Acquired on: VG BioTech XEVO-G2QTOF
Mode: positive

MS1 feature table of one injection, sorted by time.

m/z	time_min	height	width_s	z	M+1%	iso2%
351.194	12.60	5.5e2	1	-	-	-
236.141	12.60	4.9e2	1	-	-	-
136.021	12.60	3.0e2	3	-	-	-
234.963	12.60	7.0e2	6	-	-	-
200.165	12.60	4.4e2	3	-	-	-
112.087	12.61	7.4e2	4	-	-	-
254.154	12.61	5.4e2	3	-	-	-
171.149	12.61	6.1e2	6	-	-	-
236.964	12.61	6.6e2	2	-	-	-
353.205	12.61	3.7e2	1	-	-	-
351.187	12.61	3.2e2	1	-	-	-
353.214	12.61	2.9e2	1	-	-	-
236.143	12.61	4.5e2	1	-	-	-
335.201	12.62	4.9e2	1	-	-	-
187.124	12.62	3.4e2	1	-	-	-
349.173	12.62	4.2e2	1	-	-	-
367.188	12.63	4.4e2	3	-	-	-
200.165	12.63	3.6e2	1	-	-	-
240.160	12.63	6.0e2	1	-	-	-
254.158	12.64	3.9e2	1	-	-	-
158.115	12.64	4.9e2	1	-	-	-
236.144	12.65	3.9e2	2	-	-	-
289.142	12.65	5.7e2	4	-	-	-
349.173	12.65	3.9e2	1	-	-	-
399.194	12.65	3.1e2	1	-	-	-
171.151	12.65	5.9e2	1	-	-	-
365.169	12.66	3.4e2	2	1	29	-
130.162	12.66	3.3e2	1	-	-	-
202.181	12.67	3.5e2	1	-	-	-
245.115	12.67	6.9e2	7	-	-	-
225.171	12.67	5.1e2	1	-	-	-
225.164	12.67	3.3e2	1	-	-	-
236.962	12.68	7.0e2	2	-	-	-
335.196	12.68	5.0e2	1	-	-	-
349.174	12.68	4.4e2	2	-	-	-
111.091	12.68	3.9e2	2	-	-	-
153.140	12.68	5.0e2	1	-	-	-
289.146	12.69	4.2e2	1	-	-	-
254.153	12.69	3.6e2	3	-	-	-
225.168	12.69	4.6e2	1	-	-	-
349.179	12.69	4.3e2	1	-	-	-
365.173	12.69	3.5e2	1	-	-	-
367.183	12.69	3.4e2	2	-	-	-
289.142	12.70	4.4e2	2	-	-	-
234.965	12.70	5.8e2	2	-	-	-
365.178	12.71	3.5e2	1	-	-	-
225.164	12.71	3.9e2	1	-	-	-
240.163	12.71	3.4e2	2	-	-	-
367.189	12.72	2.9e2	1	1	32	-
335.199	12.72	4.2e2	2	-	-	-
353.215	12.73	3.0e2	2	-	-	-
171.149	12.73	6.0e2	5	-	-	-
158.121	12.73	4.6e2	2	1	9	-
170.093	12.73	3.0e2	1	-	-	-
104.107	12.74	6.5e2	3	-	-	-
335.204	12.74	3.5e2	1	-	-	-
351.192	12.75	3.5e2	1	-	-	-
365.166	12.75	3.5e2	2	-	-	-
234.963	12.75	6.3e2	3	-	-	-
353.203	12.75	2.9e2	1	-	-	-
365.171	12.75	4.1e2	1	-	-	-
275.125	12.75	3.2e2	1	-	-	-
363.151	12.75	3.0e2	0	-	-	-
254.153	12.76	3.0e2	1	-	-	-
146.981	12.76	7.0e2	2	-	-	-
245.113	12.76	4.3e2	1	-	-	-
112.087	12.76	4.2e2	1	-	-	-
353.211	12.76	3.4e2	1	-	-	-
349.186	12.76	3.2e2	1	-	-	-
245.117	12.76	5.7e2	1	-	-	-
335.194	12.76	4.9e2	1	-	-	-
289.143	12.77	5.0e2	3	-	-	-
363.159	12.77	3.7e2	1	-	-	-
349.178	12.77	4.6e2	4	-	-	-
392.037	12.77	6.8e2	1	1	35	-
341.902	12.77	7.3e2	1	-	-	-
365.161	12.77	7.2e2	1	-	-	-
182.021	12.77	6.9e2	1	-	-	-
153.033	12.77	6.4e2	1	-	-	-
453.210	12.77	4.2e2	1	-	-	-
366.116	12.77	3.9e2	1	-	-	-
353.087	12.77	3.8e2	1	-	-	-
121.065	12.77	3.4e2	1	-	-	-
495.869	12.77	3.1e2	1	-	-	-
649.107	12.77	3.0e2	1	-	-	-
438.049	12.78	7.6e2	1	-	-	-
137.964	12.78	7.2e2	2	-	-	-
337.092	12.78	6.8e2	1	-	-	-
226.011	12.78	6.5e2	1	-	-	-
203.563	12.78	5.7e2	2	2	42	-
485.108	12.78	5.6e2	1	-	-	-
219.024	12.78	5.3e2	0	-	-	-
393.058	12.78	5.1e2	1	-	-	-
118.086	12.78	4.8e2	1	-	-	-
110.007	12.78	4.7e2	1	-	-	-
158.081	12.78	4.5e2	1	-	-	-
351.070	12.78	4.4e2	1	-	-	-
127.969	12.78	4.3e2	1	-	-	-
425.162	12.78	4.2e2	1	-	-	-
455.126	12.78	4.0e2	1	-	-	-
